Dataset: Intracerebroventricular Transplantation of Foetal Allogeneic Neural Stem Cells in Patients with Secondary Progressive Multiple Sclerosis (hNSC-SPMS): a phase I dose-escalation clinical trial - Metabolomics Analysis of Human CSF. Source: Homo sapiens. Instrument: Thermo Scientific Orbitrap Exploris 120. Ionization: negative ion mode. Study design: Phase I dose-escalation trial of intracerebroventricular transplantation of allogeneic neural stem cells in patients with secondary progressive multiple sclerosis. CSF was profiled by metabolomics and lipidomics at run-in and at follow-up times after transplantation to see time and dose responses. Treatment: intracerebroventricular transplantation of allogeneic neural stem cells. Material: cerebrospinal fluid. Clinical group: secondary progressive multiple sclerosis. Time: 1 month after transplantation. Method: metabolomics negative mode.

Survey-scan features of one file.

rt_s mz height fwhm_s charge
219 793.5351 9.9e4 3 -
219 377.2987 9.1e4 2 -
219 874.4905 2.5e5 7 -
219 377.2903 1.7e5 2 -
219 871.1093 1.6e5 1 -
219 788.5444 1.4e5 3 -
219 281.2486 1.3e5 2 -
219 207.1058 1.2e5 3 -
219 174.9340 9.8e4 2 -
219 653.0883 2.1e5 3 -
219 112.9551 1.9e5 3 -
219 854.5909 1.2e5 2 -
219 411.1695 1.1e5 2 -
219 582.1417 8.7e4 2 -
220 731.0661 2.3e5 3 1
220 165.0194 2.1e5 3 -
220 166.0469 1.8e5 4 -
220 523.1344 1.5e5 2 -
220 880.0855 1.1e6 2 1
220 156.9447 7.9e5 17 -
220 762.1501 5.4e5 2 1
220 857.0930 3.7e5 3 1
220 821.1165 3.6e5 3 1
220 521.0831 3.5e5 3 -
220 732.1178 2.9e5 2 1
220 581.0493 2.4e5 2 -
220 201.9574 2.2e5 6 -
220 846.2043 2.2e5 4 -
220 581.1041 1.2e5 2 -
220 100.9259 9.6e4 3 -
220 879.0854 1.1e6 2 -
220 150.0091 8.6e5 2 -
220 824.1454 7.8e5 2 1
220 167.0446 5.7e5 3 -
220 761.1498 5.3e5 2 -
220 859.0907 4.1e5 3 1
220 717.1049 3.3e5 2 -
220 599.0603 2.8e5 1 -
220 92.0216 2.7e5 2 -
220 875.4933 2.4e5 2 -
221 536.1531 6.3e5 3 1
221 848.2240 1.8e5 3 -
221 169.0345 1.7e5 4 -
221 194.9058 3.3e5 6 -
221 299.0809 2.6e5 5 -
221 298.0464 1.1e6 3 -
221 243.0533 9.5e5 3 -
221 74.9908 5.3e5 4 -
221 241.0392 5.2e5 4 -
221 275.0544 4.5e5 4 -
221 211.0464 3.6e5 3 -
221 285.0654 2.8e5 2 -
221 82.9542 2.5e5 2 -
221 419.1512 1.9e5 2 -
221 136.8917 1.2e6 3 -
221 800.1968 8.5e5 1 1
221 299.0988 5.5e5 8 -
221 576.1615 5.5e5 2 -
221 317.0724 5.1e5 1 -
221 299.0265 4.3e5 3 -
221 92.0217 4.3e5 2 -
221 315.0578 3.9e5 3 -
221 226.0616 3.8e5 3 -
221 135.8948 3.3e5 4 -
221 93.0014 3.3e5 2 -
221 467.2867 3.1e5 9 -
221 119.9329 2.9e5 5 -
221 433.1026 2.5e5 3 -
221 74.9900 2.3e5 4 -
221 134.0472 2.2e5 4 -
221 574.1097 1.4e5 4 -
222 99.9257 6.9e5 6 -
222 227.0220 4.1e5 2 -
222 365.1641 2.7e5 8 -
222 522.0833 1.6e5 3 -
222 594.3761 1.5e5 6 -
222 929.1331 3.1e5 5 1
222 132.9003 1.6e5 6 -
222 371.0658 1.0e5 2 -
222 642.1075 2.0e5 2 1
222 897.1530 1.9e5 4 -
223 265.1481 1.0e5 3 -
223 803.0869 1.5e6 2 1
223 748.1481 1.1e6 2 1
223 747.1156 2.1e5 4 -
223 746.1178 1.8e5 3 -
223 368.2653 1.6e5 4 -
223 135.0429 1.2e5 2 -
223 297.1531 1.1e5 3 -
223 581.1047 9.2e4 2 -
223 523.0622 5.1e5 2 1
223 248.0799 4.0e5 5 2
223 641.1070 3.8e5 2 -
223 881.0839 3.5e5 2 1
223 656.1235 3.0e5 2 1
223 825.1458 2.9e5 2 1
223 214.8593 1.9e5 5 -
223 655.0686 1.7e5 8 -
223 582.0494 1.1e5 2 -
224 655.1228 4.1e5 3 -
224 717.1049 1.0e5 2 -
224 307.1943 9.9e4 4 -
224 746.1371 1.2e6 3 -
224 762.1498 3.4e5 2 1
224 599.0606 1.7e5 1 -
224 509.0645 1.6e5 2 -
224 120.0315 2.9e5 69 -
224 858.0937 1.9e5 1 -
224 817.1585 1.3e5 3 -
224 423.0739 1.0e5 1 -
225 860.0911 1.1e5 2 -
225 277.0514 9.9e4 5 -
225 241.0745 8.0e4 4 -
225 729.0871 7.9e4 3 -
225 893.1560 8.8e5 6 1
225 88.0040 6.6e5 3 -
225 821.1164 6.5e5 2 1
225 373.0452 5.8e5 3 -
225 645.1305 5.5e5 3 -
225 803.1057 5.3e5 2 1
225 447.0640 3.4e5 3 -
225 207.1058 3.2e5 3 -
225 594.1228 3.0e5 7 -
225 593.3732 2.9e5 4 -
225 819.1368 1.7e5 2 1
225 375.0422 1.6e5 2 -
225 731.0663 1.6e5 2 -
225 535.4027 1.6e5 4 -
225 791.5423 1.5e5 2 -
225 367.2153 1.4e5 4 -
225 617.4824 1.2e5 2 -
225 780.1166 9.5e4 2 -
225 403.3065 1.3e6 3 1
225 285.0832 5.6e5 3 -
225 874.4907 4.9e5 3 1
225 647.1274 3.6e5 3 1
225 729.1782 3.2e5 2 1
225 453.2711 2.8e5 2 -
225 403.3247 2.8e5 4 -
225 856.5995 2.6e5 2 2
225 850.4906 2.4e5 3 1
225 902.5219 2.3e5 2 -
225 789.1447 2.2e5 2 1
225 953.1226 1.9e5 8 1
225 165.0194 1.9e5 4 -
225 683.1725 1.8e5 4 1
225 926.5219 1.8e5 4 1
225 225.0077 1.6e5 4 -
225 160.9433 1.6e5 1 -
225 535.0983 1.5e5 4 -
225 821.5663 1.3e5 3 -
225 607.2026 1.3e5 1 -
225 516.3911 1.0e5 2 -
225 597.3680 1.0e5 2 -
225 769.5351 9.8e4 2 -
225 161.1004 8.8e4 2 -
225 443.2421 8.4e4 3 -
225 450.2968 7.2e4 2 -
225 103.0401 9.5e5 1 -
225 581.1404 5.7e5 2 1
225 473.3851 4.3e5 3 1
225 329.2883 4.2e5 2 -
225 579.3575 2.7e5 2 1
225 411.1697 2.0e5 3 -
225 731.1208 1.8e5 4 -
225 618.2321 1.5e5 2 -
225 447.0814 1.3e5 3 -
225 237.0985 1.3e5 3 -
225 163.0401 1.3e5 4 -
225 687.5783 1.3e5 2 -
225 639.1276 1.2e5 3 -
225 179.0560 1.2e5 9 -
225 357.1226 1.1e5 4 -
225 535.1349 1.1e5 2 -
225 851.5641 1.1e5 2 1
225 259.1187 9.2e4 3 -
225 520.1039 9.1e4 2 -
225 217.1082 8.3e4 2 -
225 824.5453 8.2e4 2 -
226 239.0774 1.3e6 5 -
226 128.0353 1.1e6 1 -
226 792.5546 4.9e5 2 1
226 87.0088 4.4e5 5 -
226 140.9861 2.3e5 3 -
226 159.0663 2.1e5 3 -
226 617.2312 2.1e5 2 -
226 701.5940 1.7e5 3 1
226 374.0445 1.7e5 3 -
226 179.0350 1.6e5 2 -
226 240.0771 1.6e5 4 -
226 171.0664 1.3e5 3 -
226 121.0296 1.3e5 5 -
226 595.1746 1.3e5 2 -
226 231.0874 9.8e4 2 -
226 748.1342 9.5e4 2 -
226 189.0768 9.1e4 1 -
226 175.0612 8.7e4 1 -
226 201.0768 8.6e4 2 -
226 565.1091 7.9e4 2 -
226 145.0870 7.7e4 3 -
226 778.5600 1.5e6 3 1
226 766.5392 1.4e6 2 1
226 305.1974 1.4e6 5 1
226 804.5768 1.3e6 3 1
226 221.1215 1.1e6 6 1
226 788.5448 8.9e5 2 1
226 155.0018 7.9e5 2 -
226 417.3405 3.9e5 4 1
226 716.5238 3.2e5 2 1
226 145.0507 3.2e5 4 -
226 117.0193 3.1e5 2 -
226 103.0037 3.0e5 2 -
226 826.5604 2.9e5 2 1
226 810.5292 2.8e5 2 1
226 646.1309 2.6e5 3 -
226 449.2945 2.6e5 4 -
226 748.5287 2.5e5 2 1
226 838.5606 2.5e5 2 1
226 281.2486 2.5e5 14 -
226 425.1854 2.3e5 6 -
226 742.5393 2.2e5 3 1
226 253.2172 2.2e5 4 -
226 740.5235 2.1e5 3 -
226 75.0088 2.0e5 3 -
226 774.5447 1.9e5 2 -
226 776.5608 1.7e5 2 -
226 869.6748 1.5e5 2 -
226 900.5056 1.4e5 2 -
226 903.5248 1.4e5 4 -
226 94.9806 1.3e5 2 -
226 799.5609 1.3e5 3 -
226 341.1089 1.2e5 2 -
226 353.1997 1.1e5 4 -
226 752.5592 1.1e5 2 -
226 93.0204 1.0e5 2 -
226 563.4169 1.0e5 2 -
226 72.9931 1.0e5 4 -
226 117.0557 9.9e4 4 -
226 737.5372 9.4e4 3 -
226 173.0455 9.1e4 1 -
226 187.0612 8.4e4 2 -
226 269.2487 8.0e4 12 -
226 175.9329 7.9e4 2 -
226 743.1939 7.8e4 4 -
226 804.1594 7.7e4 2 -
226 300.0435 7.2e4 2 -
226 855.6597 6.9e4 3 -
226 830.5919 1.5e6 3 1
226 854.5917 1.3e6 2 1
226 842.5918 8.0e5 3 1
226 593.1224 7.2e5 5 -
226 828.5762 6.9e5 3 1
226 445.0847 6.5e5 6 1
226 669.1749 5.3e5 2 1
226 747.5660 5.0e5 6 1
226 792.5320 4.6e5 3 1
226 840.5759 3.7e5 3 1
226 256.2363 3.4e5 18 -
226 685.1156 2.8e5 2 1
226 820.5639 2.4e5 2 -
226 173.0819 2.3e5 2 -
226 129.0557 2.1e5 6 -
226 864.5762 2.1e5 2 1
226 519.1036 1.8e5 3 -
226 850.5601 1.8e5 2 -
226 225.7958 1.4e5 2 -
226 814.5608 1.3e5 2 -
226 521.3973 1.2e5 3 -
226 800.5440 1.0e5 1 -
226 732.1210 8.9e4 4 -
226 819.5506 8.2e4 2 -
226 894.6223 8.2e4 2 -
226 858.5862 6.8e4 2 -
226 655.1592 1.2e6 3 1
226 761.5815 7.4e5 6 1
226 136.8917 6.6e5 2 -
226 134.0472 3.0e5 4 -
226 371.0658 2.3e5 3 -
226 135.8948 2.1e5 2 -
226 595.1198 1.7e5 5 -
226 221.8005 1.6e5 4 -
226 715.1260 1.6e5 2 -
226 787.5970 1.0e5 2 -
226 729.1421 7.5e4 1 -
227 521.1373 8.3e5 15 1
227 671.1186 1.3e5 1 -
227 306.1966 1.0e5 4 -
227 187.0976 2.0e5 3 -
227 223.7983 1.4e5 3 -
227 524.1344 6.6e4 7 -
227 898.5791 6.5e4 4 -
228 201.0255 6.6e5 2 1
228 390.2944 4.3e5 13 -
228 187.0098 3.5e5 1 1
228 217.0031 2.4e5 2 -
228 234.9757 1.8e5 2 -
228 202.9874 1.2e5 2 -
228 143.0714 1.0e5 8 -
228 171.0278 9.5e4 1 -
228 214.8329 8.7e4 7 -
228 236.9712 7.4e4 1 -
228 100.9337 3.0e5 4 -
228 156.9909 2.3e5 2 -
228 221.0667 1.3e5 27 -
228 142.9752 1.0e5 2 -
228 235.9736 8.3e4 1 -
228 171.1027 3.8e5 2 -
228 157.0871 2.1e5 3 -
228 149.0608 2.1e5 4 -
228 144.9235 1.1e5 3 -
228 173.1183 7.5e4 2 -
228 242.1761 1.8e5 2 -
228 185.1183 1.6e5 2 -
229 200.8929 1.3e6 1 -
229 122.9695 8.0e5 2 -
229 118.9242 7.4e5 1 -
229 103.0037 2.5e5 3 -
229 180.9406 2.4e5 1 -
229 201.8928 2.1e5 1 -
229 213.1496 1.4e5 1 -
229 119.0350 1.3e5 18 -
229 240.9081 1.0e5 1 -
229 119.9244 9.3e4 1 -
229 161.9136 9.1e4 2 -
229 318.8847 8.5e4 2 -
229 174.9536 7.0e4 2 -
229 199.1339 6.9e4 4 -
229 96.9601 1.2e6 2 -
229 98.9720 7.5e5 3 -
229 278.8702 3.8e5 2 1
229 176.9493 2.0e5 2 -
229 96.9763 1.8e5 3 -
229 164.8891 1.4e5 2 -
229 311.1688 1.4e5 1 -
229 416.8143 1.3e5 1 -
229 122.0724 1.1e5 2 -
229 161.8896 1.1e5 2 -
229 279.2329 9.9e4 10 -
229 358.8434 9.3e4 1 -
229 162.8885 9.0e4 2 -
229 173.0092 8.6e4 3 -
229 763.5890 8.2e4 6 -
229 258.9179 8.1e4 2 -
229 572.1037 7.4e4 2 -
229 158.9254 7.3e4 2 -
229 198.8972 1.0e6 3 -
229 277.8744 3.3e5 3 -
229 178.9449 2.3e5 3 -
229 238.9117 2.1e5 2 -
229 356.8475 2.0e5 2 -
229 199.8972 1.6e5 3 -
229 346.0558 1.5e5 5 -
229 156.9973 1.2e5 3 -
229 133.0143 9.9e4 6 -
229 201.9043 9.8e4 2 -
229 292.8994 9.5e4 2 -
229 573.1028 8.9e4 2 1
229 158.8906 7.9e4 2 -
229 180.8595 7.8e4 2 -
229 569.1051 7.7e4 2 -
229 158.9931 6.7e4 3 -
229 191.0197 9.4e5 5 1
229 196.9015 7.4e5 2 -
229 257.1758 5.4e5 1 1
229 159.8939 4.3e5 4 -
229 156.8949 4.0e5 4 -
229 157.1234 2.9e5 2 -
229 161.8941 2.7e5 5 -
229 236.9160 2.1e5 2 -
229 88.9881 1.9e5 3 -
229 172.9579 1.9e5 13 -
229 354.8518 1.8e5 2 1
229 274.8795 1.5e5 2 -
229 204.9040 1.4e5 2 -
229 197.9015 1.2e5 2 -
229 290.9033 1.2e5 2 -
229 202.9033 1.0e5 2 -
229 306.9905 6.6e4 1 -
230 162.8935 7.0e5 4 -
230 240.8708 5.0e5 6 -
230 160.8927 4.5e5 4 -
230 237.8712 3.3e5 6 -
230 234.8722 3.0e5 8 -
230 164.8955 3.0e5 4 -
230 236.8705 1.5e5 7 -
230 93.0206 9.8e4 3 -
230 238.8701 3.7e5 7 -
230 171.1391 3.2e5 2 -
230 158.8931 2.6e5 4 -
230 89.9411 7.9e4 7 -
230 242.8727 2.0e5 5 -
230 239.8715 1.7e5 9 -
230 352.8562 9.6e4 6 -
231 818.5555 1.3e5 5 1
231 426.0222 1.3e5 17 -
231 271.2279 1.2e5 4 -
231 212.8347 8.8e4 6 -
231 269.2122 1.8e5 7 -
231 185.1547 9.5e4 2 -
231 143.9157 6.7e4 5 -
